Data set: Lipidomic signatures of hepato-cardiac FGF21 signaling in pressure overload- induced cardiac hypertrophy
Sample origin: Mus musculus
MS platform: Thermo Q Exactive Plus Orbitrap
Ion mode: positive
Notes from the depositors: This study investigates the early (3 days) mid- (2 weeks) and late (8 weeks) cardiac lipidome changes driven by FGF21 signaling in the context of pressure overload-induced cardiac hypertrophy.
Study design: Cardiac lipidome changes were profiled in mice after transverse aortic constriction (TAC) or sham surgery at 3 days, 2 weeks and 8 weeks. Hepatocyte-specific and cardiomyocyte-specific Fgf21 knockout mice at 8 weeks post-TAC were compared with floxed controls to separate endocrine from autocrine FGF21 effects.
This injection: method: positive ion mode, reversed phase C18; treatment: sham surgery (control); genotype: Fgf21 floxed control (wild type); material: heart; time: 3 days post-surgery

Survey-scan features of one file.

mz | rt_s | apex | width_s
501.408 | 1124 | 1.1e6 | 122
473.377 | 1124 | 3.1e5 | 104
362.253 | 1124 | 2.3e5 | 169
723.531 | 1124 | 1.4e5 | 152
428.300 | 1124 | 1.2e5 | 150
540.535 | 1124 | 8.3e4 | 127
590.390 | 1124 | 7.7e4 | 116
422.311 | 1124 | 6.9e4 | 90
764.574 | 1124 | 1.6e6 | 155
487.393 | 1124 | 7.8e5 | 122
528.411 | 1124 | 3.9e5 | 207
440.358 | 1124 | 3.5e5 | 337
486.355 | 1124 | 3.4e5 | 171
616.463 | 1124 | 3.1e5 | 165
432.295 | 1124 | 3.0e5 | 183
430.316 | 1124 | 1.8e5 | 170
502.337 | 1124 | 1.6e5 | 165
266.244 | 1124 | 1.4e5 | 113
472.356 | 1124 | 1.1e5 | 74
414.321 | 1124 | 9.6e4 | 152
455.387 | 1124 | 8.4e4 | 99
476.358 | 1124 | 7.6e4 | 116
441.372 | 1124 | 7.3e4 | 92
384.347 | 1124 | 7.1e4 | 121
574.395 | 1124 | 6.9e4 | 99
484.384 | 1125 | 4.0e5 | 324
478.389 | 1125 | 3.0e5 | 140
512.416 | 1125 | 1.3e5 | 155
255.159 | 1125 | 7.9e4 | 120
466.410 | 1125 | 7.9e4 | 122
572.437 | 1126 | 3.6e5 | 177
179.107 | 1126 | 1.4e5 | 168
492.405 | 1126 | 1.3e5 | 136
378.212 | 1126 | 1.0e5 | 124
418.316 | 1126 | 8.7e4 | 137
400.305 | 1126 | 8.6e4 | 123
699.596 | 1126 | 7.7e4 | 64
209.117 | 1126 | 7.2e4 | 124
515.424 | 1127 | 8.9e5 | 122
488.396 | 1127 | 2.6e5 | 122
238.212 | 1127 | 2.5e5 | 127
315.231 | 1127 | 1.8e5 | 121
532.385 | 1127 | 9.5e4 | 151
237.148 | 1127 | 8.7e4 | 137
235.169 | 1127 | 7.5e4 | 127
433.299 | 1127 | 7.2e4 | 123
392.227 | 1127 | 7.1e4 | 118
260.149 | 1127 | 6.7e4 | 117
502.412 | 1128 | 3.6e5 | 116
252.228 | 1128 | 2.5e5 | 124
518.369 | 1128 | 1.2e5 | 149
540.447 | 1128 | 1.1e5 | 152
617.466 | 1128 | 1.0e5 | 138
462.342 | 1128 | 1.0e5 | 134
263.081 | 1128 | 9.3e4 | 56
661.493 | 1128 | 8.9e4 | 124
736.543 | 1128 | 8.5e4 | 127
446.348 | 1128 | 7.5e4 | 112
445.346 | 1128 | 6.8e4 | 38
446.311 | 1128 | 3.4e5 | 186
226.180 | 1128 | 1.8e5 | 167
404.300 | 1128 | 1.4e5 | 168
370.258 | 1128 | 1.3e5 | 167
501.399 | 1128 | 9.6e4 | 107
459.361 | 1128 | 9.1e4 | 82
500.359 | 1128 | 7.1e4 | 108
429.325 | 1128 | 6.6e4 | 24
168.102 | 1129 | 1.5e5 | 154
153.091 | 1129 | 1.4e5 | 169
518.332 | 1129 | 1.3e5 | 153
165.091 | 1129 | 9.7e4 | 137
458.341 | 1129 | 8.8e4 | 75
517.336 | 1129 | 8.1e4 | 122
348.201 | 1129 | 7.9e4 | 125
278.175 | 1129 | 7.5e4 | 114
283.154 | 1129 | 7.1e4 | 116
338.341 | 1130 | 4.5e5 | 83
516.427 | 1130 | 3.1e5 | 124
390.284 | 1130 | 2.4e5 | 186
503.320 | 1130 | 1.9e5 | 169
241.222 | 1130 | 1.9e5 | 123
474.342 | 1130 | 1.5e5 | 154
386.290 | 1130 | 1.4e5 | 166
392.287 | 1130 | 9.8e4 | 133
227.200 | 1130 | 9.4e4 | 122
584.473 | 1130 | 8.7e4 | 133
197.117 | 1130 | 8.2e4 | 117
219.138 | 1130 | 8.2e4 | 123
195.101 | 1130 | 6.9e4 | 107
288.253 | 1130 | 6.9e4 | 108
177.127 | 1130 | 6.9e4 | 116
463.309 | 1130 | 6.8e4 | 93
647.459 | 1131 | 2.3e5 | 129
227.128 | 1131 | 1.2e5 | 152
486.343 | 1131 | 1.2e5 | 154
576.374 | 1131 | 9.2e4 | 124
562.359 | 1131 | 8.8e4 | 123
534.328 | 1131 | 7.1e4 | 107
364.269 | 1131 | 6.8e4 | 108
211.193 | 1132 | 1.4e6 | 124
239.225 | 1132 | 5.8e5 | 124
227.206 | 1132 | 4.7e5 | 119
590.426 | 1132 | 1.5e5 | 170
458.311 | 1132 | 1.5e5 | 167
402.248 | 1132 | 1.5e5 | 170
488.358 | 1132 | 1.3e5 | 154
492.316 | 1132 | 1.2e5 | 155
529.414 | 1132 | 9.8e4 | 153
193.122 | 1132 | 9.4e4 | 137
436.291 | 1132 | 8.2e4 | 129
874.786 | 1132 | 7.8e4 | 28
402.321 | 1132 | 7.3e4 | 114
486.306 | 1132 | 7.1e4 | 97
516.332 | 1133 | 2.5e5 | 166
445.120 | 1133 | 9.6e4 | 12
371.101 | 1133 | 8.3e4 | 11
522.364 | 1133 | 8.0e4 | 124
431.321 | 1133 | 7.8e4 | 52
530.333 | 1133 | 7.3e4 | 106
332.209 | 1133 | 7.2e4 | 46
416.215 | 1134 | 9.3e4 | 128
325.201 | 1134 | 6.6e4 | 92
225.209 | 1135 | 1.4e6 | 124
213.190 | 1135 | 4.7e5 | 124
356.243 | 1135 | 1.3e5 | 167
388.233 | 1135 | 8.8e4 | 123
660.489 | 1135 | 2.6e5 | 157
704.515 | 1135 | 2.0e5 | 171
240.228 | 1135 | 7.5e4 | 101
329.105 | 1135 | 7.4e4 | 22
406.243 | 1135 | 6.8e4 | 115
195.185 | 1136 | 1.0e5 | 155
487.359 | 1136 | 9.7e4 | 124
213.160 | 1136 | 7.2e4 | 130
230.248 | 1137 | 2.7e5 | 230
286.310 | 1137 | 2.5e5 | 224
346.346 | 1137 | 1.4e5 | 138
185.165 | 1137 | 1.4e5 | 12
343.295 | 1137 | 1.2e5 | 6
245.165 | 1137 | 1.1e5 | 69
396.456 | 1137 | 1.1e5 | 148
157.170 | 1137 | 9.5e4 | 6
792.569 | 1137 | 9.3e4 | 121
457.320 | 1137 | 7.9e4 | 9
280.238 | 1137 | 7.1e4 | 91
243.019 | 1137 | 6.8e4 | 9
346.310 | 1138 | 1.1e6 | 5
486.503 | 1138 | 8.3e5 | 6
514.535 | 1138 | 8.0e5 | 42
473.264 | 1138 | 5.3e5 | 5
458.472 | 1138 | 5.3e5 | 9
374.341 | 1138 | 4.9e5 | 5
348.325 | 1138 | 3.9e5 | 5
242.284 | 1138 | 2.9e5 | 211
180.102 | 1138 | 2.7e5 | 7
542.566 | 1138 | 2.6e5 | 19
270.315 | 1138 | 2.5e5 | 224
326.378 | 1138 | 2.5e5 | 5
176.128 | 1138 | 2.2e5 | 17
298.346 | 1138 | 2.0e5 | 6
550.629 | 1138 | 1.8e5 | 171
376.357 | 1138 | 1.7e5 | 5
300.326 | 1138 | 9.2e4 | 4
417.259 | 1138 | 8.7e4 | 4
372.347 | 1138 | 8.7e4 | 138
342.248 | 1138 | 8.5e4 | 9
400.378 | 1138 | 8.0e4 | 117
298.222 | 1138 | 7.8e4 | 106
402.357 | 1138 | 7.7e4 | 5
284.331 | 1140 | 3.9e5 | 5
176.139 | 1140 | 2.3e5 | 4
228.268 | 1140 | 1.9e5 | 6
256.299 | 1140 | 1.1e5 | 134
251.196 | 1140 | 9.9e4 | 6
312.362 | 1140 | 9.4e4 | 7
251.233 | 1140 | 8.8e4 | 6
166.086 | 1140 | 8.1e4 | 125
184.181 | 1140 | 1.9e6 | 4
202.192 | 1140 | 1.5e6 | 5
262.249 | 1140 | 7.7e5 | 4
216.923 | 1140 | 3.2e5 | 7
164.128 | 1140 | 3.1e5 | 12
210.196 | 1140 | 2.7e5 | 15
243.941 | 1140 | 2.0e5 | 13
267.228 | 1140 | 2.0e5 | 8
197.176 | 1140 | 1.9e5 | 6
217.202 | 1140 | 1.7e5 | 4
273.228 | 1140 | 1.7e5 | 4
242.259 | 1140 | 1.5e5 | 6
215.223 | 1140 | 1.5e5 | 4
365.105 | 1140 | 1.5e5 | 6
187.061 | 1140 | 1.4e5 | 6
261.131 | 1140 | 1.2e5 | 17
279.292 | 1140 | 9.6e4 | 4
218.920 | 1140 | 9.0e4 | 7
231.218 | 1142 | 1.0e6 | 5
362.926 | 1142 | 8.1e5 | 12
261.228 | 1142 | 4.1e5 | 5
158.964 | 1142 | 3.0e5 | 12
157.108 | 1142 | 2.3e5 | 10
